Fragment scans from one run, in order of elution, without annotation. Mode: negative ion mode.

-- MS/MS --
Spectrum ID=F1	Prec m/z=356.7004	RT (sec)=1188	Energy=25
m/z 94.9014: 4
m/z 126.9032: 76
m/z 222.8488: 5
m/z 310.9025: 12
m/z 356.7003: 100

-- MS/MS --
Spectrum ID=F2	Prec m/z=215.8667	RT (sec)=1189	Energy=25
m/z 125.8713: 76
m/z 144.0070: 31
m/z 157.8611: 100

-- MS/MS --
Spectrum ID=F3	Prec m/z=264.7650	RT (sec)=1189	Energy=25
m/z 91.9690: 3
m/z 96.9582: 34
m/z 126.9032: 100
m/z 144.8881: 3
m/z 176.9072: 4
m/z 194.8422: 4
m/z 206.1868: 4
m/z 264.7646: 76

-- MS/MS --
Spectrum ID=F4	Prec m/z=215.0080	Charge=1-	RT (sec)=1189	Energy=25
m/z 214.9593: 1
m/z 215.0079: 100
m/z 215.0467: 1
m/z 215.0575: 1

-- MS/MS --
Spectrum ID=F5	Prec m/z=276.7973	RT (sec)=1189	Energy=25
m/z 92.9260: 1
m/z 126.9031: 36
m/z 276.7971: 100

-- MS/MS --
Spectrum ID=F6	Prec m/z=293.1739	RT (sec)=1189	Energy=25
m/z 126.9033: 10
m/z 193.1580: 6
m/z 220.1449: 20
m/z 221.1528: 69
m/z 236.1034: 100
m/z 293.1767: 62

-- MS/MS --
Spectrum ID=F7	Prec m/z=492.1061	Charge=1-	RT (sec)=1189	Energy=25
m/z 197.2147: 3
m/z 220.8511: 17
m/z 374.3231: 3
m/z 456.1292: 100
m/z 492.1058: 45

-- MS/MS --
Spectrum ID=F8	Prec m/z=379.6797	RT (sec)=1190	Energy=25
m/z 126.9034: 9
m/z 252.7758: 100
m/z 261.7921: 3

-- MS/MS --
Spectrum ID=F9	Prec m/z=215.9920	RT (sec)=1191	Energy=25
m/z 125.8713: 5
m/z 144.0072: 2
m/z 157.8613: 6
m/z 172.0017: 1
m/z 215.9914: 100

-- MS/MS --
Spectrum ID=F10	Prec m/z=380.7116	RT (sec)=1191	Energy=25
m/z 126.9032: 100
m/z 380.7115: 54

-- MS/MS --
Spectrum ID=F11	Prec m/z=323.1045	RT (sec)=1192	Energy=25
m/z 102.9552: 3
m/z 126.9031: 4
m/z 186.8576: 3
m/z 265.1461: 100
m/z 265.1788: 4
m/z 312.2407: 3
m/z 323.1042: 11

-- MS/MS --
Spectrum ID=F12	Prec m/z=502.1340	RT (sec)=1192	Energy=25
m/z 110.9223: 6
m/z 110.9306: 6
m/z 220.8508: 22
m/z 267.1433: 6
m/z 419.0338: 5
m/z 456.1302: 100

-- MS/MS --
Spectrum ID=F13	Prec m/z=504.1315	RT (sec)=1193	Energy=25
m/z 112.9842: 6
m/z 137.1731: 6
m/z 222.8487: 21
m/z 231.9301: 23
m/z 247.7734: 6
m/z 299.9184: 10
m/z 367.9060: 9
m/z 370.7202: 7
m/z 458.1272: 100

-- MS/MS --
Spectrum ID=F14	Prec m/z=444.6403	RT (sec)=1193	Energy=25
m/z 111.1577: 1
m/z 111.1651: 1
m/z 126.9032: 42
m/z 444.6403: 100

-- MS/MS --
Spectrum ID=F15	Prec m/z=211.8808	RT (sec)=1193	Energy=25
m/z 126.9032: 100
m/z 211.8807: 22

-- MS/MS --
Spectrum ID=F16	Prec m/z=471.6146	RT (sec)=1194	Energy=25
m/z 97.0641: 12
m/z 126.9040: 7
m/z 159.0651: 8
m/z 171.8845: 4
m/z 201.1967: 4
m/z 215.0921: 6
m/z 228.7491: 7
m/z 233.1012: 7
m/z 255.2314: 15
m/z 255.3106: 4
m/z 344.7108: 100
m/z 412.9521: 4

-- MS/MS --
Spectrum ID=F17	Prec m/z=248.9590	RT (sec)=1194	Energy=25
m/z 99.9240: 6
m/z 112.9838: 100
m/z 115.9187: 3
m/z 119.0715: 3
m/z 126.9033: 7
m/z 204.9291: 3
m/z 227.0894: 8

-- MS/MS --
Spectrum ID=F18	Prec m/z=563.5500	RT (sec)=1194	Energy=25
m/z 166.0732: 5
m/z 225.5245: 5
m/z 231.7049: 6
m/z 371.6261: 5
m/z 424.3878: 5
m/z 436.6459: 100

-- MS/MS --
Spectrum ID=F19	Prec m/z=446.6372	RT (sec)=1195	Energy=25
m/z 110.9231: 3
m/z 126.9032: 100
m/z 144.8818: 3
m/z 159.9162: 3
m/z 162.8372: 4
m/z 166.9750: 3
m/z 191.8627: 3

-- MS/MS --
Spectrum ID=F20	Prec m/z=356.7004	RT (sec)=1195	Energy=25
m/z 126.9032: 76
m/z 222.8477: 3
m/z 310.9044: 11
m/z 356.7004: 100

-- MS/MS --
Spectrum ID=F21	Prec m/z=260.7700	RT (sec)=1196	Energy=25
m/z 125.0957: 9
m/z 126.9031: 100
m/z 187.0962: 24
m/z 260.7701: 84

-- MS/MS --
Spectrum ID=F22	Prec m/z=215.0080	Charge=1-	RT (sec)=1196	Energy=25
m/z 215.0079: 100
m/z 215.0469: 1
m/z 215.0572: 1

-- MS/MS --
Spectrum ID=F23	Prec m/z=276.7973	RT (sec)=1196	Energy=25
m/z 92.9262: 1
m/z 126.9031: 41
m/z 276.7972: 100

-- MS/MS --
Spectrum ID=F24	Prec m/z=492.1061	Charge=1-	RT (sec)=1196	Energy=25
m/z 79.9727: 3
m/z 94.0971: 3
m/z 113.9973: 4
m/z 126.9035: 4
m/z 135.0747: 5
m/z 220.8519: 20
m/z 229.9170: 5
m/z 265.8400: 4
m/z 456.1292: 100
m/z 492.1053: 48

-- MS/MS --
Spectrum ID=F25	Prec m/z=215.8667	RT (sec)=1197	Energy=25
m/z 125.8715: 84
m/z 144.0073: 33
m/z 157.8613: 100

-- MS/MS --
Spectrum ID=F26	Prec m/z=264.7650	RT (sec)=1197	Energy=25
m/z 96.9585: 32
m/z 126.9031: 100
m/z 144.8778: 5
m/z 146.8978: 4
m/z 220.8121: 4
m/z 264.7646: 70

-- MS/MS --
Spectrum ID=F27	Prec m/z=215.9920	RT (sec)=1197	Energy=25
m/z 125.8713: 6
m/z 144.0073: 2
m/z 157.8612: 6
m/z 215.9921: 100

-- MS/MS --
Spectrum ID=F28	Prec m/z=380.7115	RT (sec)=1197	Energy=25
m/z 126.9032: 100
m/z 380.7115: 67

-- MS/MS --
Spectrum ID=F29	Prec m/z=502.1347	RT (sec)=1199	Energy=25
m/z 126.9033: 7
m/z 220.8517: 29
m/z 274.1568: 4
m/z 344.7986: 4
m/z 456.1291: 100

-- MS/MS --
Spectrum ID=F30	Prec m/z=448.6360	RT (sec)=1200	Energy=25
m/z 86.0050: 4
m/z 126.9033: 100
m/z 136.0362: 4
m/z 171.1457: 4
m/z 172.1360: 5

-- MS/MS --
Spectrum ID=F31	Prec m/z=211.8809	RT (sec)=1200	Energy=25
m/z 126.9032: 100
m/z 211.8808: 21

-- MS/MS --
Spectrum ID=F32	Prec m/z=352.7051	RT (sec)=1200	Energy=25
m/z 102.0415: 2
m/z 110.9291: 2
m/z 126.9032: 74
m/z 140.8220: 2
m/z 146.9362: 4
m/z 151.9979: 2
m/z 290.8077: 2
m/z 352.7049: 100

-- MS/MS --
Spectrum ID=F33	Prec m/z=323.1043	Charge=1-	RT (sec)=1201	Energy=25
m/z 80.0488: 2
m/z 102.9548: 4
m/z 126.9036: 4
m/z 131.0417: 2
m/z 145.1768: 3
m/z 227.9635: 7
m/z 244.2300: 2
m/z 245.8194: 2
m/z 254.9176: 3
m/z 265.1225: 2
m/z 265.1461: 100
m/z 265.1783: 3
m/z 323.1059: 10

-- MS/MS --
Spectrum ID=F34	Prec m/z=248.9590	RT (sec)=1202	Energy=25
m/z 99.9239: 4
m/z 112.9839: 100
m/z 115.9192: 3
m/z 126.9039: 4
m/z 158.9372: 4
m/z 210.9502: 3

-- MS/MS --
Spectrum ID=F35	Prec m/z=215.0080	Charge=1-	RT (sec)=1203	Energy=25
m/z 214.9596: 1
m/z 214.9689: 1
m/z 215.0078: 100
m/z 215.0468: 1
m/z 215.0570: 1

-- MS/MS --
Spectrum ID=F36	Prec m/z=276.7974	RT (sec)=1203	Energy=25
m/z 92.9262: 1
m/z 126.9031: 38
m/z 276.7971: 100

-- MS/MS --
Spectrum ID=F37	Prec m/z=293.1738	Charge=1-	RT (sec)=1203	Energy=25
m/z 126.9035: 11
m/z 193.1582: 6
m/z 220.1448: 13
m/z 221.1528: 76
m/z 228.8828: 4
m/z 228.9055: 5
m/z 236.1035: 100
m/z 249.1838: 4
m/z 293.1758: 56

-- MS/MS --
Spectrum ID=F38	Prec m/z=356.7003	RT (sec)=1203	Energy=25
m/z 126.9030: 76
m/z 135.0727: 2
m/z 138.1591: 2
m/z 144.8971: 3
m/z 207.0802: 3
m/z 310.9023: 8
m/z 356.6999: 100

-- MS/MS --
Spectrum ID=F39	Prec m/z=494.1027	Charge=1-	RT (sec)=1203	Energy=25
m/z 102.9552: 7
m/z 220.8508: 9
m/z 221.9003: 12
m/z 222.8482: 14
m/z 456.1278: 38
m/z 458.1264: 100
m/z 494.1024: 72

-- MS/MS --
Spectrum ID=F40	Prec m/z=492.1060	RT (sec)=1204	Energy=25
m/z 135.0691: 3
m/z 146.0708: 3
m/z 220.8516: 20
m/z 239.2836: 4
m/z 456.1286: 100
m/z 492.1067: 43

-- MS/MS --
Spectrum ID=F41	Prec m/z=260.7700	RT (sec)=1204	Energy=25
m/z 95.1149: 3
m/z 125.0955: 10
m/z 126.9032: 100
m/z 144.8864: 3
m/z 187.0955: 31
m/z 260.7700: 83

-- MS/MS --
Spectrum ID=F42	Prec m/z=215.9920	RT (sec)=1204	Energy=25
m/z 125.8714: 5
m/z 144.0072: 2
m/z 157.8612: 5
m/z 215.9916: 100

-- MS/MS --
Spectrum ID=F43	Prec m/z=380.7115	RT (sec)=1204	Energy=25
m/z 126.9031: 100
m/z 186.8586: 3
m/z 380.7111: 64

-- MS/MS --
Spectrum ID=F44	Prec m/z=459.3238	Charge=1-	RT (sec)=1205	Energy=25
m/z 102.9551: 3
m/z 126.9028: 3
m/z 215.8625: 2
m/z 222.8483: 8
m/z 265.1456: 10
m/z 323.1052: 5
m/z 386.8501: 2
m/z 459.3236: 100

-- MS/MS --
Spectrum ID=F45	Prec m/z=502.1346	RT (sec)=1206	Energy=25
m/z 78.0263: 3
m/z 95.1326: 3
m/z 168.0436: 4
m/z 220.8512: 23
m/z 456.1293: 100

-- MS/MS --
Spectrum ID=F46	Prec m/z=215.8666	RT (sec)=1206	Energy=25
m/z 125.8714: 85
m/z 144.0072: 36
m/z 157.8612: 100

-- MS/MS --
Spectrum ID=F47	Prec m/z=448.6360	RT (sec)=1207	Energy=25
m/z 76.0671: 3
m/z 126.9032: 100
m/z 157.8330: 3
m/z 254.0323: 3
m/z 270.9270: 3

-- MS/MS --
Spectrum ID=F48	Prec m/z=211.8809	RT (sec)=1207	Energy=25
m/z 126.9031: 100
m/z 211.8807: 23

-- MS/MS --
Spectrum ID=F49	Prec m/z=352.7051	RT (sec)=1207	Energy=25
m/z 84.9899: 2
m/z 126.9031: 70
m/z 146.9364: 3
m/z 175.1857: 2
m/z 218.8657: 3
m/z 236.8734: 1
m/z 264.8986: 1
m/z 267.1414: 2
m/z 352.7050: 100

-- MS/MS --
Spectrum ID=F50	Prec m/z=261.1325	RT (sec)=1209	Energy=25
m/z 110.9339: 3
m/z 125.0954: 25
m/z 126.9032: 100
m/z 187.0957: 53
m/z 194.8771: 3
m/z 261.1334: 26

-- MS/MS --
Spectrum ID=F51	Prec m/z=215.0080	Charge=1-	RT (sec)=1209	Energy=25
m/z 214.9590: 1
m/z 215.0079: 100
m/z 215.0469: 1
m/z 215.0564: 1

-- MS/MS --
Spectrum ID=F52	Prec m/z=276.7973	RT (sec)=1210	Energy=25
m/z 92.9261: 2
m/z 126.9032: 39
m/z 276.7971: 100

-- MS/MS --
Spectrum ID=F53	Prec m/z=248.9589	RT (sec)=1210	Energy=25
m/z 99.9240: 6
m/z 112.9838: 100
m/z 115.9187: 4
m/z 126.9035: 6
m/z 158.9366: 4
m/z 189.8564: 3
m/z 205.0838: 3
m/z 210.9492: 3

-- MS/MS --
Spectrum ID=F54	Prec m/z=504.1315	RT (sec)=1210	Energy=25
m/z 168.0304: 5
m/z 187.9408: 14
m/z 222.8489: 15
m/z 231.9297: 30
m/z 237.8198: 6
m/z 260.3176: 6
m/z 299.9164: 14
m/z 367.9056: 6
m/z 458.1270: 100

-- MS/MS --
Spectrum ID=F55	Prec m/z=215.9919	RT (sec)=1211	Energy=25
m/z 125.8713: 5
m/z 144.0070: 2
m/z 157.8611: 5
m/z 215.9918: 100

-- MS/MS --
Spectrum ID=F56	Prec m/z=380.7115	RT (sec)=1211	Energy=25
m/z 126.9032: 100
m/z 380.7115: 62

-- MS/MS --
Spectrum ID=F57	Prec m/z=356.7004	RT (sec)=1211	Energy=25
m/z 92.9266: 3
m/z 126.9031: 72
m/z 230.9523: 3
m/z 239.0449: 2
m/z 310.9038: 7
m/z 356.7000: 100

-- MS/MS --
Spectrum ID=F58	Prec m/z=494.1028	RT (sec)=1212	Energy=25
m/z 102.9548: 11
m/z 126.9033: 8
m/z 144.9010: 7
m/z 177.9102: 7
m/z 187.9404: 7
m/z 197.1824: 5
m/z 220.8506: 14
m/z 221.9005: 19
m/z 222.8476: 13
m/z 231.9294: 9
m/z 289.8863: 7
m/z 357.8782: 8
m/z 456.1314: 42
m/z 458.1265: 100
m/z 494.1036: 67

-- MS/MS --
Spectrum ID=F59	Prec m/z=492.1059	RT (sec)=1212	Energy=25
m/z 83.9525: 3
m/z 110.9368: 4
m/z 126.9029: 5
m/z 220.8515: 22
m/z 311.1817: 4
m/z 456.1292: 100
m/z 492.1062: 37

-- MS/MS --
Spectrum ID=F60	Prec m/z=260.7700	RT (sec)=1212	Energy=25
m/z 110.9356: 3
m/z 125.0953: 9
m/z 126.9032: 100
m/z 187.0959: 17
m/z 202.9374: 2
m/z 260.7698: 80

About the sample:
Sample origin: Mus musculus
Acquired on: Thermo Q Exactive Plus Orbitrap
Run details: material: liver; genotype: LBP overexpression knock-in (LBP KI/KI); time: 16 weeks; method: negative mode, reversed phase C18; treatment: high-fat diet; chromatography: Reversed phase; ACQUITY UPLC CSH C18 (100 x 2.1mm,1.7um)
Title: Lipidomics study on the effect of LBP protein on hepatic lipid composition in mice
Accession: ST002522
